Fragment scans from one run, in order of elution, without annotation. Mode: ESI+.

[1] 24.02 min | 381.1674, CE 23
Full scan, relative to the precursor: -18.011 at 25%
77.0257:5 87.9026:6 172.0493:5 228.9687:6 342.0659:5 381.1665:100

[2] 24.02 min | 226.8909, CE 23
62.9990:94 126.9136:91 145.1293:100 198.8640:83 221.0602:98

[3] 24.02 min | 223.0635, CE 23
66.0326:12 223.0636:100

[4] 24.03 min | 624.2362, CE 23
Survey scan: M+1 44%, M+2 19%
81.9941:55 113.1129:69 199.0023:54 202.0894:100 461.7852:66 469.0430:59 483.4554:67 595.5167:57

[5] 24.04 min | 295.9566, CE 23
150.9238:20 159.9746:22 203.0853:100 228.9605:23

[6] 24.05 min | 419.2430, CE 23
62.0819:24 134.1358:21 156.8175:21 164.1622:25 202.0894:46 206.9925:21 228.9569:67 228.9732:100 300.8694:23

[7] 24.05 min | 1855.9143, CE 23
168.7533:58 173.7468:52 187.2106:62 190.3883:51 202.0893:100 218.3124:54 332.4507:57 444.2158:60 582.0396:63 878.9456:78 1234.4513:61 1340.1602:62

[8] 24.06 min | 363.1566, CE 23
98.0633:11 157.9196:13 162.1028:12 201.2509:12 228.9675:12 233.0542:15 305.8473:12 315.8081:12 363.1565:100

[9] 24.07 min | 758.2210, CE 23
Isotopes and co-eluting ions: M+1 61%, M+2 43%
80.9480:8 149.0452:14 167.0554:15 202.0895:10 221.0848:21 225.0435:10 228.9643:8 239.0952:23 281.0510:35 295.1038:13 299.0616:100 341.0176:12 355.0690:40 359.0285:48 415.0358:47 429.0889:72 474.9991:6 503.1075:70

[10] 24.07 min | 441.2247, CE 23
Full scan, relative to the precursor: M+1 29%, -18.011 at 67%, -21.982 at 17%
77.1044:4 110.1462:3 135.0609:3 228.9662:4 274.9898:4 397.2401:4 441.2245:100

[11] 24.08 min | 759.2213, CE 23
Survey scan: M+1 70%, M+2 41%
80.9479:57 116.0918:49 149.0449:47 164.8407:42 281.0517:81 282.0533:56 299.0620:86 301.0585:100 431.0883:77

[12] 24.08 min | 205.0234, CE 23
83.0784:9 88.9781:20 129.9604:8 202.0895:16 205.0233:100

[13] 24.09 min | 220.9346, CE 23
90.9765:100 110.0136:16

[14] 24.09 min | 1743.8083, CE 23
154.2997:100 232.3811:87 239.9835:81 304.8190:100 437.3521:90 665.2886:87 876.9771:85 990.7260:97 1170.0872:90 1225.9581:90

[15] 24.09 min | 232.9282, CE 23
111.9445:57 228.9666:100

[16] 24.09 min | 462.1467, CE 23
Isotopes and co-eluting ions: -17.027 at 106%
64.9651:51 79.0914:47 98.0621:53 228.9646:100 319.9305:56 408.4200:59

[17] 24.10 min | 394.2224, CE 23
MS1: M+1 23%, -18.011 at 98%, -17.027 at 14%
66.9386:75 85.0545:82 126.1337:72 166.0117:84 201.9898:74 208.0440:74 228.9636:100 298.1222:79

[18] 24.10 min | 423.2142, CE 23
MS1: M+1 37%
53.8998:6 77.0276:7 118.9052:6 202.0893:16 228.9638:9 350.1627:7 400.0560:7 423.2134:100

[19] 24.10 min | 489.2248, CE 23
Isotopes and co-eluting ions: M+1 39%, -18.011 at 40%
54.0568:7 81.1169:5 195.9796:5 202.0894:10 228.9660:28 266.1996:5 424.0721:5 424.3315:5 489.2249:100

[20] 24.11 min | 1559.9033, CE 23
153.0297:45 156.7309:40 202.0658:100 228.9675:85 229.1701:44 262.3934:46 391.1338:48 393.6915:52 398.5207:61 1305.8331:45

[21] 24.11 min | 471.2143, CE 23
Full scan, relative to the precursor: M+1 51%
57.9708:15 105.1192:14 202.0775:100 207.8948:13 242.2505:15 243.7605:15 277.7852:14 321.2854:15 382.4438:13 403.0227:15 409.3294:14 471.2135:91

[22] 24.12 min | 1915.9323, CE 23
150.9397:13 156.3489:13 202.0779:100 227.9113:12 228.9702:18 568.0097:13 614.9182:13 985.3578:12 1201.2676:14 1319.7750:16 1383.8400:14 1414.3403:13

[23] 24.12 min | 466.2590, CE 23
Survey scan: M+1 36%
100.9404:15 112.0363:15 202.0777:100 228.9692:19 286.3009:16

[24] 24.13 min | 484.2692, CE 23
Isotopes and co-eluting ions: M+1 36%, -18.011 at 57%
57.8965:15 138.0854:16 164.1357:16 182.1682:19 202.0778:100 203.0809:21 207.0589:16 210.0480:15 228.9608:18 484.2745:23

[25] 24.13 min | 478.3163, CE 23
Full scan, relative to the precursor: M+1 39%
202.0780:100 228.9624:21 289.1546:15 296.3470:15 358.0402:16 402.2289:18

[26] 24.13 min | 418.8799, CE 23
57.9024:16 97.8874:17 202.0776:80 210.1407:16 228.9665:100 262.1939:20

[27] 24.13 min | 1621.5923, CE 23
161.2708:20 199.6199:23 202.0780:88 217.7910:24 226.8890:25 228.9569:62 228.9733:100 232.9960:24 270.4997:24 278.8312:22 455.5467:21 675.3243:22

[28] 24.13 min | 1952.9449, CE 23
202.0780:100 217.8579:22 345.1076:27 367.2010:22 616.0767:23 1147.8037:23 1217.6530:25 1348.5267:24 1446.8986:26 1473.4163:25 1812.6818:31

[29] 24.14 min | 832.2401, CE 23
90.9291:8 157.8222:8 202.0779:53 221.0845:11 228.9693:20 239.0953:17 257.7436:8 281.0508:17 299.0621:32 355.0700:100 415.0372:12 429.0890:15 496.2534:8 503.1077:8 535.9752:9 548.8589:8 651.3557:9 801.5987:10

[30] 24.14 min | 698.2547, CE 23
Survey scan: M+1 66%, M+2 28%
202.0780:100 221.0837:19 229.7907:18 279.0678:17 281.8836:17 307.7192:20 328.1886:17 547.0103:17

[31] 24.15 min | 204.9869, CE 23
190.0685:9 202.0778:72 204.9870:100

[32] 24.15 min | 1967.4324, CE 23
156.1522:20 160.8568:24 189.2003:20 194.2912:26 202.0779:100 318.2000:21 333.5739:22 660.0168:22 669.0952:22 796.8196:21 900.9037:20 969.5508:21 1081.9783:21 1153.5885:21 1446.0414:22 1600.3080:24

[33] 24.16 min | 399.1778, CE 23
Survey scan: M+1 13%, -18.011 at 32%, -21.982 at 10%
52.0612:3 54.0138:3 57.0612:3 123.8982:3 182.8210:3 226.2308:4 228.9660:6 232.1399:3 277.0812:3 399.1776:100

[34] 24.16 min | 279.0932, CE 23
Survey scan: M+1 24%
122.9578:7 147.1877:8 171.1713:8 228.9649:9 279.0934:100

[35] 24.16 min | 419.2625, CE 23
188.8306:77 231.1935:100 295.7658:68 308.7076:73 308.8166:82 323.2008:94 327.9818:90

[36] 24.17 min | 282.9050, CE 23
79.9141:100 84.8887:94 192.1593:83

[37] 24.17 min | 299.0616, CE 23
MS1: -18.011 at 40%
212.7730:50 216.8041:47 220.9440:48 225.1278:100 281.0524:56

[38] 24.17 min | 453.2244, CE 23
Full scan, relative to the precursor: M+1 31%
54.0440:40 101.0180:49 154.8866:41 159.2051:47 208.2343:44 453.2247:100

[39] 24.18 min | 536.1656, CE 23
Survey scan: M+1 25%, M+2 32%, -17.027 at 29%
62.0253:65 75.0941:70 123.0005:65 157.8646:62 228.9678:77 277.9609:78 281.0505:85 299.0618:100 337.8842:71 478.3307:71

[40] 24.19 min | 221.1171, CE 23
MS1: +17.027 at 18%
90.9766:25 100.9051:5 103.9886:4 157.9908:5 193.1226:5 194.9954:6 202.0895:10 221.1172:100

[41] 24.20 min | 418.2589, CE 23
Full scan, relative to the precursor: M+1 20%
59.9139:75 69.0189:97 78.9157:77 81.9464:81 115.0027:81 154.9454:74 196.2524:82 201.2056:87 228.9634:100

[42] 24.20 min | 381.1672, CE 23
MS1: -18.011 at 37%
133.1404:6 149.9991:5 228.9695:7 381.1674:100

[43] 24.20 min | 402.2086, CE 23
64.9658:53 125.8963:59 202.0894:100 252.9569:59 328.7207:61

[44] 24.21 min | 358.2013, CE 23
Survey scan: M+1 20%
96.0308:85 215.2107:89 221.0447:92 228.9604:100 334.8466:87

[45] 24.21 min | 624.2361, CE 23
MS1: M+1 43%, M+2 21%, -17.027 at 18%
118.0759:43 202.0894:84 228.9659:100 277.9271:53 545.8443:44 572.8839:57

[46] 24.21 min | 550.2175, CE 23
115.9515:100 208.8461:91 299.7413:99 519.5128:89

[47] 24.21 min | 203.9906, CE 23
87.9819:13 88.9781:13 202.0893:20 203.9908:100

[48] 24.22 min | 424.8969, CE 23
55.9382:100 335.2935:92 343.2791:96 374.2055:90

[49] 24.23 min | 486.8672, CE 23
100.0698:30 104.0728:35 152.0006:27 183.9457:29 228.9577:72 228.9735:100 335.0992:28 403.9822:29

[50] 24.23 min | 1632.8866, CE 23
178.0021:63 202.0893:100 502.0084:82 546.8043:69 624.1707:99 1011.8798:75 1194.2850:81 1298.0619:87 1447.4327:89

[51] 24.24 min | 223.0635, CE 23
110.8220:19 129.8118:21 158.7679:18 176.5452:20 223.0631:100

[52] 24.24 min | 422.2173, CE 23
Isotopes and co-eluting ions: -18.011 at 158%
225.8479:24 228.9601:100 228.9758:57 269.7336:22 310.3190:24

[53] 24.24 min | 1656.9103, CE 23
274.3265:88 447.8005:97 468.1154:91 828.3860:98 840.9848:94 973.8694:93 1614.1249:100

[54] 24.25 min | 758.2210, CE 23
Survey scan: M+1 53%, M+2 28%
80.9480:12 149.0450:17 163.9922:7 167.0558:10 202.0893:9 221.0850:20 225.0431:9 228.9695:8 239.0952:23 281.0501:35 295.1034:9 299.0616:100 341.0185:15 355.0699:51 359.0283:43 415.0363:47 429.0881:72 503.1080:55

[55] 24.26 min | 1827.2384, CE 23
179.2099:68 201.9965:59 202.0892:100 268.4453:77 381.8922:66 653.8639:69 854.1060:62 1211.5753:61

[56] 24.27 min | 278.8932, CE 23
68.0658:97 176.1996:97 219.7798:100

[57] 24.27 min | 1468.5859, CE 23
157.1703:51 159.8194:65 202.0894:100 228.9684:76 232.8991:50 376.6567:63 377.1424:52 398.1746:59 493.6762:56 1391.3849:67

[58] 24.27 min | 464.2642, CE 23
79.0016:49 189.8429:60 202.0894:100 298.1224:47 375.7694:59 412.6551:53

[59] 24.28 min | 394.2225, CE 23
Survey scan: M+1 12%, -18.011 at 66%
74.0116:54 79.0546:54 88.9784:69 202.0894:100 228.9633:90 282.1759:57 372.0547:53

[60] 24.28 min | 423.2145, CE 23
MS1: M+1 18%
57.0893:6 58.9952:6 77.0390:6 147.0786:6 153.9318:6 228.9616:10 309.2371:6 423.2137:100

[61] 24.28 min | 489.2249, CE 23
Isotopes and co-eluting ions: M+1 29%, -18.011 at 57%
197.9133:6 228.9593:10 348.7045:5 489.2245:100

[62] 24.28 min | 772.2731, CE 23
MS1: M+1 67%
97.8640:53 107.9666:58 144.0486:61 202.0891:100 212.9225:52 228.9638:82 289.7550:50 363.9611:51 437.0898:49 473.4871:52 477.9744:54 682.8628:51 712.0373:61 744.9169:52

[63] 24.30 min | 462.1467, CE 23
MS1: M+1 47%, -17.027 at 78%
61.9154:76 95.8792:81 102.0533:81 122.9114:89 145.9006:75 148.8694:77 172.8159:99 224.1006:78 228.9646:97 346.3302:100 451.1626:74

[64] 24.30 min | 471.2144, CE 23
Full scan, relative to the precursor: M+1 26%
142.9846:16 168.8906:18 208.0941:18 471.2158:100

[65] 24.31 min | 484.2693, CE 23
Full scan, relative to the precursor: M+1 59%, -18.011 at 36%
170.1212:34 340.7652:35 416.8127:32 484.2744:100

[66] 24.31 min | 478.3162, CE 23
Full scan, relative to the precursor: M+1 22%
57.0162:61 75.0409:58 75.0899:66 186.9456:53 217.0347:60 228.9700:100 283.2104:68 321.7907:59 399.4003:61 450.2433:65

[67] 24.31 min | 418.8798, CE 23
163.8226:81 228.9621:100 245.2741:83 403.3621:90

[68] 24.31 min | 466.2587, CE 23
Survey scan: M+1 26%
52.9335:77 55.0417:88 66.9020:83 241.2314:79 341.2112:100

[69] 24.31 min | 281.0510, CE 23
165.0533:59 196.2449:48 203.0717:51 238.0313:54 281.0514:100

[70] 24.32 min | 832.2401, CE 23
98.0508:7 102.9484:7 202.0894:13 228.9604:11 228.9719:9 239.0950:11 281.0508:16 299.0625:28 299.9135:7 355.0695:100 359.0278:15 415.0374:15 429.0877:8 503.1061:10 576.5416:8 769.0035:7 779.1845:8

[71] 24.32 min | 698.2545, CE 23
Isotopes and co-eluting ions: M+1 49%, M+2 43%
75.9976:44 133.1578:54 228.9713:100 295.1031:75 305.3016:48 319.6764:46 496.4203:52

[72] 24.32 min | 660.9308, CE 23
483.1255:100 579.5733:98 629.9837:92 650.4928:97

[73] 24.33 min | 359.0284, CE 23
127.1525:91 260.7247:93 300.9545:100 354.2220:100

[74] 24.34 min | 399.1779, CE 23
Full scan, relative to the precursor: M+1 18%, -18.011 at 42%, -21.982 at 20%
140.9417:2 228.9694:2 250.0376:2 328.1846:2 399.1777:100

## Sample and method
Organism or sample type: Homo sapiens
Acquired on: Thermo Orbitrap Exploris 240
Study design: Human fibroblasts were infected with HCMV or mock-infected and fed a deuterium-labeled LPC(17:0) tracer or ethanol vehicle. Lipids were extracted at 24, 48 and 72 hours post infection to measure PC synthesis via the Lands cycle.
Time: 72 hours post infection
Material: cultured fibroblast cells
Strain: HFF-hTERT fibroblasts
Treatment: mock infection
This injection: infection status: Uninfected
Data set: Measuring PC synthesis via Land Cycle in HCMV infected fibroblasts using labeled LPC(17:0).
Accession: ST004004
